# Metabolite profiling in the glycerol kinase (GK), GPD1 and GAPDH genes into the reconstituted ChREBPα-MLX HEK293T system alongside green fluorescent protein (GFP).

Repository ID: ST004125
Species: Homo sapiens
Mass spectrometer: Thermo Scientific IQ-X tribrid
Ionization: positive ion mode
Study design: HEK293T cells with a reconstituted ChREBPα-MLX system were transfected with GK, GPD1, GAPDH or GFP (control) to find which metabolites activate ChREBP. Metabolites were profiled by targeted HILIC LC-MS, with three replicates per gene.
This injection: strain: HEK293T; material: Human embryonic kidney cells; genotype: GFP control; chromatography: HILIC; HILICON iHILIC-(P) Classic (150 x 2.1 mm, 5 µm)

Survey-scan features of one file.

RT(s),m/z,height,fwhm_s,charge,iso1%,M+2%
103,758.570,1.6e7,7,1,47,-
103,786.601,1.6e7,6,1,49,18
103,746.606,3.4e6,7,1,48,12
103,784.585,3.3e6,7,1,52,-
103,744.591,2.6e6,7,1,44,-
103,782.569,2.4e6,7,1,55,-
103,716.559,1.4e6,7,1,46,-
103,772.585,1.3e6,6,1,42,-
103,806.570,1.2e6,7,1,49,-
103,253.143,1.2e6,10,1,16,-
103,756.554,1.1e6,7,1,44,-
103,239.128,1.1e6,10,1,12,-
103,768.590,1.0e6,7,1,47,-
103,772.622,9.9e5,7,1,44,21
103,770.605,8.8e5,7,1,54,-
103,213.112,7.9e5,12,-,-,-
103,251.128,6.8e5,10,-,-,-
103,302.196,6.7e5,7,-,-,-
103,316.176,6.7e5,9,-,-,-
105,732.554,3.4e7,6,1,45,13
105,704.523,7.3e6,6,1,40,-
105,706.538,7.0e6,7,1,41,12
105,730.539,5.0e6,6,1,43,-
105,718.575,4.6e6,7,1,46,14
105,274.165,3.5e6,6,1,14,-
105,746.570,2.8e6,7,1,48,13
105,272.149,2.0e6,6,-,-,-
105,718.539,1.5e6,6,1,34,-
105,211.133,1.4e6,10,1,14,-
105,288.181,1.4e6,7,-,-,-
105,309.227,1.3e6,6,-,-,-
105,271.154,9.0e5,9,-,-,-
105,692.559,8.8e5,6,1,37,-
105,246.170,8.4e5,6,-,-,-
105,690.544,7.9e5,6,1,46,-
105,193.122,7.6e5,12,-,-,-
105,229.143,7.6e5,10,-,-,-
105,81.394,7.5e5,6,-,-,-
105,165.091,7.2e5,7,-,-,-
105,297.170,6.9e5,12,-,-,-
105,744.554,6.8e5,7,-,-,-
105,285.170,6.8e5,12,-,-,-
105,269.175,6.8e5,12,1,16,-
105,328.223,6.7e5,7,-,-,-
106,208.064,4.6e6,7,1,7,5
106,678.507,3.8e6,6,1,39,10
106,260.149,1.8e6,6,-,-,-
106,123.080,1.8e6,16,1,8,-
106,269.138,1.8e6,9,1,14,-
106,318.191,1.4e6,9,1,14,-
106,255.123,1.3e6,7,1,16,-
106,223.133,1.2e6,10,1,14,-
106,283.154,1.1e6,10,1,19,-
106,286.165,9.9e5,7,-,-,-
106,153.091,8.9e5,15,1,11,-
106,332.207,8.5e5,9,1,19,-
106,776.580,7.9e5,6,1,49,-
106,257.138,7.6e5,19,1,14,-
106,111.080,7.0e5,22,-,-,-
106,301.165,6.9e5,7,-,-,-
106,237.149,6.8e5,13,1,14,-
107,97.065,2.5e6,13,1,6,-
107,251.185,2.4e6,6,-,-,-
107,209.117,1.4e6,7,-,-,-
107,197.117,9.3e5,13,1,12,-
107,139.075,8.8e5,16,-,-,-
107,195.138,8.1e5,16,-,-,-
107,179.107,8.0e5,15,-,-,-
107,137.096,7.5e5,15,-,-,-
107,278.160,7.4e5,7,-,-,-
107,234.134,7.3e5,10,-,-,-
107,251.139,7.0e5,6,-,-,-
109,290.160,7.6e6,6,1,13,-
109,169.086,3.2e6,7,1,8,-
109,227.128,1.9e6,12,1,12,-
109,355.064,1.7e6,7,1,19,-
109,262.165,8.9e5,9,-,-,-
109,245.138,7.9e5,9,-,-,-
109,121.101,7.2e5,18,-,-,-
109,109.065,7.1e5,12,-,-,-
109,95.086,6.8e5,15,-,-,-
110,183.102,3.3e6,7,1,10,-
110,304.176,2.1e6,7,1,14,-
110,115.075,2.0e6,15,1,7,-
110,241.144,2.0e6,9,1,13,22
110,155.107,1.3e6,12,1,10,-
110,276.181,1.3e6,7,-,-,-
110,348.202,8.1e5,7,-,-,-
110,464.314,6.9e5,6,-,-,-
110,287.149,6.8e5,9,-,-,-
110,180.102,6.6e5,6,-,-,-
112,703.575,3.0e6,6,1,42,12
112,701.560,1.6e6,6,1,46,-
112,185.081,1.3e6,7,-,-,-
112,209.138,9.4e5,6,-,-,-
112,482.325,8.5e5,7,1,27,-
112,267.134,8.1e5,6,-,-,-
113,480.309,2.7e6,7,1,26,-
113,193.144,2.1e6,6,-,-,-
113,438.299,1.8e6,6,1,23,-
113,152.071,1.5e6,13,-,-,-
113,260.167,1.3e6,9,-,-,-
113,502.293,7.6e5,6,1,26,-
113,675.544,6.9e5,6,1,40,-
113,225.149,6.6e5,18,-,-,-
115,212.056,8.8e5,6,-,-,-
115,432.281,7.6e5,6,-,-,-
116,388.255,1.6e6,6,-,-,-
116,219.113,1.4e6,6,-,-,-
116,454.293,1.3e6,7,1,23,-
118,344.228,4.3e6,6,1,15,-
118,292.176,1.1e6,7,-,-,-
118,192.069,8.6e5,6,-,-,-
118,327.202,7.4e5,6,-,-,-
119,300.202,1.0e7,6,1,12,-
119,283.175,6.3e6,6,1,13,-
121,196.097,3.4e6,6,1,9,-
121,434.340,8.7e5,6,1,27,-
122,239.149,2.8e7,6,1,10,1
122,522.356,1.5e7,7,1,29,-
122,256.176,7.6e6,6,-,-,-
122,524.371,3.4e6,7,1,30,-
122,283.123,2.2e6,6,1,10,-
122,480.345,1.8e6,6,1,23,-
122,544.339,1.1e6,6,1,35,-
124,314.181,2.4e6,6,1,12,-
124,510.392,9.6e5,6,1,26,-
124,520.340,8.7e5,7,1,27,-
124,191.091,8.3e5,6,-,-,-
124,297.155,7.9e5,6,-,-,-
125,496.340,1.6e7,7,1,28,5
125,508.377,1.3e6,7,1,28,-
125,300.290,1.1e6,7,1,18,-
125,534.296,7.5e5,7,1,28,-
125,372.311,7.4e5,6,1,25,-
125,518.322,6.7e5,7,-,-,-
127,195.123,1.2e8,6,1,9,1
127,212.149,7.3e6,6,1,9,-
127,133.086,6.0e6,6,1,7,-
127,494.325,5.0e6,8,1,26,-
127,482.361,4.7e6,8,1,28,-
127,148.043,4.2e6,8,1,4,4
127,177.112,2.9e6,6,1,8,-
127,176.038,1.5e6,8,-,-,-
127,217.105,1.1e6,6,-,-,-
127,233.079,9.5e5,6,-,-,-
127,107.070,6.7e5,11,-,-,-
128,138.091,5.3e6,6,1,9,-
128,144.066,3.6e6,6,1,6,-
128,339.156,6.8e5,6,-,-,-
130,229.155,3.7e6,11,1,11,-
130,468.309,3.4e6,6,1,23,-
130,387.225,1.9e6,6,1,18,-
131,253.128,4.5e6,6,1,10,-
131,270.155,2.7e6,6,-,-,-
131,326.208,1.2e6,9,1,16,-
131,170.118,7.1e5,6,-,-,-
133,151.097,4.5e7,6,1,7,-
133,271.075,2.7e7,6,1,12,4
133,168.123,9.6e6,6,-,-,-
133,146.027,7.5e6,6,1,5,4
133,89.060,6.1e6,6,1,4,-
133,209.102,5.6e6,5,-,-,-
133,130.086,2.4e6,6,1,5,-
133,267.145,1.1e6,5,1,11,-
133,215.139,9.6e5,8,1,11,-
133,160.043,9.0e5,6,-,-,-
133,116.071,8.5e5,70,1,6,-
133,226.129,7.1e5,5,-,-,-
134,124.087,7.4e5,8,-,-,-
137,118.086,9.2e5,116,-,-,-
144,171.149,9.8e5,83,-,-,-
152,123.055,2.2e7,6,1,0,-
152,124.059,1.6e6,13,1,3,-
153,123.055,2.1e7,9,1,0,-
155,271.075,8.9e6,19,1,11,4
156,298.097,1.1e7,23,1,11,4
158,168.066,5.0e6,14,1,9,-
158,150.055,1.7e6,12,1,8,-
164,209.102,2.5e6,14,1,9,-
164,167.093,1.8e6,9,1,6,-
164,170.091,1.4e6,17,1,9,-
164,104.071,1.2e6,36,-,-,-
164,160.043,9.1e5,16,1,7,6
166,215.139,2.0e6,12,1,11,-
169,220.118,6.2e7,63,-,-,-
169,260.186,1.6e6,24,1,14,-
169,170.088,1.5e6,11,-,-,-
170,170.081,1.5e8,9,1,9,1
170,152.071,9.3e6,9,1,8,-
170,397.178,2.5e6,11,1,18,3
170,347.141,1.5e6,9,1,17,-
170,396.182,6.7e5,11,-,-,-
172,170.085,1.3e6,12,-,-,-
191,252.109,1.1e6,12,1,11,3
196,114.066,1.3e6,6,-,-,-
196,104.071,1.0e6,6,-,-,-
200,118.123,7.9e5,10,1,8,-
205,104.071,9.6e5,9,-,-,-
206,246.170,3.1e7,22,1,14,1
212,221.121,5.9e6,63,1,11,-
212,242.100,3.2e6,60,-,-,-
212,134.118,1.3e6,4,-,-,-
212,202.107,1.1e6,60,1,9,4
213,258.074,6.8e5,60,1,11,10
216,240.102,2.0e6,15,1,14,2
216,220.123,8.1e5,57,-,-,-
218,134.118,1.2e7,13,1,7,-
221,134.118,1.2e7,9,1,7,-
221,244.154,2.1e6,16,1,12,-
224,171.077,7.6e6,23,1,7,-
224,104.071,1.2e6,25,1,5,-
229,268.104,1.5e6,10,1,14,2
229,232.165,7.1e5,16,-,-,-
231,112.051,1.8e6,7,1,4,15
231,258.109,1.4e6,9,1,12,-
232,232.154,1.1e8,15,1,13,1
232,136.062,5.7e6,12,-,-,-
232,146.081,1.1e6,7,1,5,-
232,165.076,1.1e6,16,1,6,-
232,86.060,9.5e5,16,1,3,-
232,305.125,8.7e5,6,1,12,-
232,182.102,7.4e5,16,1,7,-
234,198.087,2.7e7,6,1,8,1
234,114.066,7.0e6,13,-,-,-
234,156.066,1.0e6,6,1,7,-
234,201.052,7.5e5,4,-,-,-
234,95.060,6.8e5,7,-,-,-
235,141.066,5.9e7,6,1,7,-
237,180.102,1.1e6,13,1,10,-
238,114.066,4.9e7,11,1,0,-
238,215.139,5.6e6,8,1,11,-
238,328.139,1.9e6,12,1,15,2
240,115.070,2.2e6,11,-,-,-
241,227.125,5.8e6,8,1,8,-
243,162.022,7.5e5,9,1,6,5
246,352.166,1.8e6,6,1,12,-
247,203.103,8.9e5,8,1,8,-
249,239.106,5.6e7,36,1,9,5
250,477.205,1.0e7,10,1,18,7
250,515.161,1.2e6,10,1,19,15
250,499.187,6.8e5,10,1,22,9
253,277.062,6.3e6,22,1,8,9
253,166.073,2.6e6,10,1,6,-
253,261.088,2.5e6,12,1,9,5
255,171.113,2.2e6,19,1,8,-
255,104.071,1.6e6,13,-,-,-
255,217.118,1.2e6,15,-,-,-
255,197.129,8.6e5,9,1,12,-
256,228.099,1.1e7,48,1,7,1
256,294.155,2.4e6,16,1,13,-
258,207.113,1.2e6,12,1,12,-
259,187.108,7.0e5,15,1,10,-
262,158.118,3.0e7,12,1,9,-
264,219.098,2.0e7,9,1,9,1
264,257.054,2.7e6,7,1,9,8
264,198.088,2.3e6,7,1,8,-
264,241.080,1.8e6,7,1,8,-
264,130.050,1.7e6,18,1,6,-
264,173.129,1.7e6,12,1,11,-
264,202.071,1.3e6,6,1,9,-
264,201.087,6.8e5,6,-,-,-
265,114.066,2.3e6,39,-,-,-
265,239.101,1.1e6,13,-,-,-
265,220.118,9.9e5,7,-,-,-
265,104.107,6.9e5,25,-,-,-
267,218.149,7.5e5,12,-,-,-
268,166.093,1.2e6,9,-,-,-
268,218.151,8.6e5,12,-,-,-
270,404.186,3.7e6,10,1,20,2
271,166.086,2.3e8,10,1,11,-
271,218.139,1.2e8,12,1,11,1
271,120.081,7.0e7,10,1,0,-
271,121.084,6.0e6,10,1,4,-
271,149.060,3.4e6,10,1,8,-
271,131.049,1.8e6,9,1,10,-
271,103.054,1.7e6,10,1,9,-
271,220.118,1.4e6,6,-,-,-
271,124.087,9.3e5,10,-,-,-
273,141.066,4.8e6,27,1,6,-
273,167.083,8.7e5,9,-,-,-
273,123.055,8.1e5,29,-,-,-
274,189.087,2.3e6,9,1,8,-
277,229.155,1.2e6,10,1,10,-
278,98.071,8.0e5,12,-,-,-
283,178.086,7.5e6,9,1,10,-
285,112.051,1.0e7,11,1,4,-
285,144.102,8.7e6,9,1,7,-
285,455.189,2.1e6,8,1,21,4
285,200.128,8.2e5,12,1,10,-
286,157.061,1.3e6,11,1,6,-
288,76.076,1.5e6,9,1,3,-
291,104.071,1.3e6,21,1,5,-
291,148.097,1.1e6,8,1,6,-
291,152.071,6.7e5,9,1,8,-
292,106.086,3.6e6,8,1,4,-
292,194.048,1.4e6,12,1,6,5
292,276.181,1.0e6,8,1,11,-
292,198.088,8.1e5,20,1,9,-
292,241.080,6.9e5,20,1,10,-
294,86.096,3.6e6,5,-,-,-
294,130.086,2.1e6,9,1,6,-
298,212.095,2.7e6,47,-,-,-
298,257.054,1.3e6,20,1,8,8
298,159.113,1.0e6,8,1,5,-
298,370.201,7.7e5,8,1,17,-
300,132.102,1.6e8,9,1,0,-
300,86.097,4.6e7,9,1,0,-
300,162.076,1.5e7,8,1,5,1
300,133.105,1.2e7,9,1,2,-
300,87.100,2.6e6,9,1,2,-
300,339.337,2.3e6,12,1,20,2
300,116.071,1.4e6,9,1,7,-
300,220.118,7.1e5,8,-,-,-
301,132.107,8.1e5,9,-,-,-
304,262.165,2.4e6,14,1,11,-
306,118.086,1.2e8,12,1,0,1
306,235.165,2.2e7,8,1,11,1
306,119.090,7.4e6,12,1,2,-
308,118.090,2.4e6,9,1,9,28
308,118.092,8.8e5,9,-,-,-
308,118.081,8.5e5,14,-,-,-
309,321.202,4.5e6,8,1,14,-
311,204.123,3.2e8,8,1,11,1
311,145.050,1.7e6,8,1,7,-
311,85.029,1.2e6,8,-,-,-
311,407.239,9.9e5,6,1,23,-
312,204.134,2.3e6,8,-,-,-
312,204.114,2.1e6,8,-,-,-
312,204.112,2.1e6,9,-,-,-
312,205.121,1.5e6,8,-,-,-
312,186.113,1.2e6,8,1,11,-
312,204.109,1.1e6,8,-,-,-
312,130.086,7.2e5,8,-,-,-
317,132.102,1.3e8,12,1,0,-
317,86.096,4.7e7,9,1,0,-
317,133.105,9.4e6,12,1,3,1
317,87.100,3.1e6,11,1,2,-
320,150.058,2.8e7,5,-,-,-
320,132.097,8.3e5,12,-,-,-
321,133.032,7.7e6,6,-,-,-
324,217.119,1.0e6,11,1,11,-
326,150.058,6.0e7,11,1,6,5
326,228.100,1.5e7,23,1,7,1
326,133.032,1.2e7,8,1,5,4
326,212.095,9.9e6,49,1,7,4
326,189.087,7.1e6,9,1,7,1
326,104.053,7.0e6,11,1,4,4
326,172.061,1.6e6,9,1,7,-
326,148.043,1.3e6,11,-,-,-
326,187.108,1.2e6,12,1,9,-
326,102.055,8.9e5,15,1,6,-
327,213.124,1.7e6,23,1,10,-
327,171.113,1.1e6,45,1,9,-
329,118.086,1.4e7,8,-,-,-
329,177.069,3.0e6,9,1,7,4
329,220.118,1.1e6,6,1,11,-
332,248.150,1.0e7,8,1,11,1
332,186.113,2.8e6,9,1,8,-
332,138.055,1.3e6,15,1,9,-
334,244.093,1.5e6,9,1,11,-
334,243.038,7.2e5,11,1,8,7
335,112.051,2.1e6,9,1,4,-
337,205.097,2.2e7,12,1,12,1
337,188.071,1.3e7,12,1,11,-
337,159.092,3.2e6,11,1,10,-
337,130.050,2.6e6,20,1,5,-
338,243.053,1.6e6,12,1,11,7
338,221.092,6.8e5,12,-,-,-
340,160.108,2.2e6,8,1,6,-
341,104.071,5.7e6,8,1,5,-
341,280.140,1.9e6,11,1,11,2
341,170.118,1.2e6,8,1,9,-
341,232.118,1.1e6,15,1,11,-
343,178.087,3.9e6,8,1,10,-
344,220.118,9.5e5,8,1,8,-
347,157.061,4.5e6,11,1,6,1
347,150.059,2.1e6,17,-,-,-
347,258.109,1.3e6,6,1,10,-
347,192.033,6.8e5,9,1,6,-
349,713.068,1.0e6,28,1,10,84
349,711.071,8.2e5,28,1,10,-
350,194.048,1.4e7,11,1,6,5
350,148.097,2.1e6,11,1,6,-
350,146.027,1.3e6,9,1,5,3
350,176.038,1.3e6,9,1,19,4
350,99.044,9.8e5,9,1,5,-
350,117.055,9.2e5,9,1,5,-
350,158.027,8.2e5,9,1,7,4
352,135.065,1.2e6,6,1,4,-
352,153.076,9.4e5,8,1,5,-
352,155.011,7.4e5,8,-,-,-
354,166.073,2.9e6,11,1,6,-
357,72.081,1.5e7,5,1,7,-
357,144.102,8.1e5,8,1,6,-
357,218.114,6.7e5,9,1,9,-
358,118.086,7.8e7,8,1,0,-
358,119.090,4.8e6,8,1,2,-
358,130.086,2.5e6,8,1,7,-
358,239.106,7.2e5,9,-,-,-
